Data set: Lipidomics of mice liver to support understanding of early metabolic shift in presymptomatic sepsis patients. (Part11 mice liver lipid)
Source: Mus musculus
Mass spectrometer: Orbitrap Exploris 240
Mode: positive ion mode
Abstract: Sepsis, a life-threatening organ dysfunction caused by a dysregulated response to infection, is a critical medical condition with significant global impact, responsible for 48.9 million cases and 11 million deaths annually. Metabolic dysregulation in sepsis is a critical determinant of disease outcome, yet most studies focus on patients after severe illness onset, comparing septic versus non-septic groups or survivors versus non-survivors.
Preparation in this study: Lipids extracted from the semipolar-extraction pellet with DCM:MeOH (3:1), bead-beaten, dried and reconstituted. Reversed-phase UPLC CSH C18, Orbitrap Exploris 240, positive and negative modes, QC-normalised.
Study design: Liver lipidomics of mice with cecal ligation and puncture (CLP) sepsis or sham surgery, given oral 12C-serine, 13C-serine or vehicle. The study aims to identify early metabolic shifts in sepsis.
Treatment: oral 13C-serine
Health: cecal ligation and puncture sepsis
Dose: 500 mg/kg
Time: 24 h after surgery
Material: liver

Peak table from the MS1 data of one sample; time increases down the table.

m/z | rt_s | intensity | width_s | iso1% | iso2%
522.443 | 837 | 7.9e5 | 4 | 37 | -
701.409 | 837 | 5.1e5 | 28 | - | -
440.358 | 837 | 2.1e5 | 299 | - | -
368.425 | 837 | 1.7e5 | 22 | - | -
628.195 | 837 | 1.3e5 | 11 | - | -
564.644 | 838 | 1.0e6 | 4 | 53 | -
828.650 | 838 | 9.4e5 | 4 | 63 | 26
1096.398 | 838 | 8.4e5 | 3 | 94 | 75
833.606 | 838 | 7.5e5 | 4 | 83 | 34
849.577 | 838 | 4.1e5 | 3 | - | -
856.682 | 838 | 4.1e5 | 3 | 48 | -
1068.364 | 838 | 3.9e5 | 3 | - | -
884.713 | 838 | 3.8e5 | 4 | 78 | -
870.697 | 838 | 3.6e5 | 3 | 41 | -
285.221 | 838 | 2.0e5 | 3 | - | -
1070.366 | 839 | 4.0e5 | 3 | 58 | -
1082.367 | 839 | 3.5e5 | 3 | 89 | -
1081.362 | 839 | 3.0e5 | 3 | - | -
818.226 | 839 | 2.7e5 | 3 | 68 | -
1388.192 | 839 | 2.5e5 | 13 | - | -
1112.338 | 839 | 2.0e5 | 3 | 97 | 109
1116.334 | 839 | 1.5e5 | 7 | - | -
695.019 | 839 | 1.3e5 | 3 | - | -
669.543 | 839 | 9.7e5 | 4 | 45 | 11
664.588 | 839 | 9.7e5 | 4 | 41 | 11
1056.277 | 839 | 6.3e5 | 4 | 103 | 100
685.516 | 839 | 5.1e5 | 4 | 39 | -
692.619 | 839 | 1.6e5 | 3 | - | -
1443.255 | 839 | 1.5e5 | 4 | 125 | 95
860.327 | 840 | 4.4e5 | 4 | 78 | 68
776.653 | 840 | 2.7e5 | 5 | 47 | -
1232.272 | 841 | 1.1e6 | 4 | - | -
1204.239 | 841 | 4.4e5 | 3 | 111 | -
676.588 | 841 | 3.6e5 | 3 | 53 | 21
697.517 | 841 | 3.0e5 | 3 | - | -
1140.733 | 841 | 2.9e5 | 4 | 94 | -
1102.316 | 841 | 1.9e5 | 4 | 109 | 109
644.595 | 841 | 1.9e5 | 4 | 66 | -
1067.644 | 841 | 1.7e5 | 3 | 94 | -
631.527 | 841 | 1.5e5 | 4 | - | -
596.598 | 841 | 1.4e5 | 6 | - | -
836.956 | 841 | 1.2e5 | 5 | - | -
802.667 | 842 | 1.2e6 | 5 | 52 | 18
1076.287 | 842 | 5.2e5 | 5 | 72 | -
681.542 | 842 | 5.0e5 | 3 | 46 | -
1130.349 | 842 | 4.5e5 | 5 | 98 | 98
622.614 | 842 | 2.9e5 | 3 | - | -
1218.252 | 842 | 2.6e5 | 4 | 108 | 98
623.617 | 842 | 1.9e5 | 4 | - | -
615.580 | 842 | 1.9e5 | 5 | - | -
1081.241 | 842 | 1.4e5 | 3 | - | -
720.538 | 842 | 1.2e5 | 11 | - | -
1074.287 | 843 | 6.6e5 | 5 | - | -
593.598 | 843 | 6.0e5 | 5 | 46 | -
666.687 | 843 | 5.9e5 | 5 | 47 | -
672.596 | 844 | 4.5e5 | 3 | 43 | -
693.522 | 844 | 3.7e5 | 4 | 59 | 27
587.423 | 844 | 3.2e5 | 5 | 51 | -
655.566 | 844 | 1.7e5 | 3 | - | -
548.459 | 845 | 7.9e5 | 4 | 41 | 10
677.548 | 845 | 7.0e5 | 3 | 47 | 14
666.640 | 845 | 2.0e5 | 4 | 50 | -
759.901 | 845 | 1.2e5 | 7 | - | -
707.702 | 846 | 7.7e5 | 4 | 52 | 13
616.603 | 846 | 5.7e5 | 4 | 46 | 16
758.606 | 846 | 2.7e5 | 5 | 53 | -
648.629 | 846 | 2.5e5 | 5 | - | -
672.566 | 846 | 1.9e5 | 3 | - | -
1158.281 | 846 | 1.8e5 | 5 | 105 | 91
649.632 | 846 | 1.7e5 | 5 | - | -
670.610 | 846 | 1.6e5 | 4 | 62 | -
1172.306 | 846 | 6.6e5 | 4 | 116 | -
1144.271 | 846 | 2.2e5 | 4 | 105 | 97
1208.297 | 846 | 2.1e5 | 3 | 85 | -
693.688 | 846 | 1.6e5 | 3 | - | -
1386.289 | 846 | 1.3e5 | 16 | 60 | -
608.598 | 847 | 6.6e5 | 4 | 56 | -
630.580 | 847 | 6.6e5 | 4 | 54 | 17
590.587 | 847 | 2.4e5 | 4 | 49 | -
681.687 | 847 | 2.3e5 | 4 | 60 | -
1382.290 | 847 | 1.9e5 | 26 | - | -
1207.301 | 847 | 1.7e5 | 3 | - | -
1191.316 | 847 | 1.4e5 | 5 | 86 | 62
657.544 | 848 | 3.2e5 | 3 | 38 | -
820.664 | 848 | 2.4e5 | 3 | 71 | -
652.588 | 848 | 2.3e5 | 3 | 53 | -
798.681 | 848 | 2.0e5 | 4 | - | -
695.559 | 848 | 2.0e5 | 3 | - | -
690.603 | 848 | 1.8e5 | 4 | 67 | -
799.684 | 848 | 1.7e5 | 3 | - | -
673.518 | 848 | 1.2e5 | 3 | - | -
1233.274 | 849 | 9.1e5 | 4 | 102 | 69
1232.272 | 849 | 7.4e5 | 4 | - | -
669.543 | 849 | 1.5e5 | 3 | - | -
1322.321 | 849 | 1.2e5 | 3 | 109 | -
888.303 | 850 | 2.2e5 | 3 | 75 | -
1225.307 | 850 | 1.3e5 | 11 | - | -
966.227 | 850 | 1.0e6 | 3 | 93 | 83
569.433 | 850 | 3.8e5 | 21 | - | -
724.535 | 850 | 2.6e5 | 35 | - | -
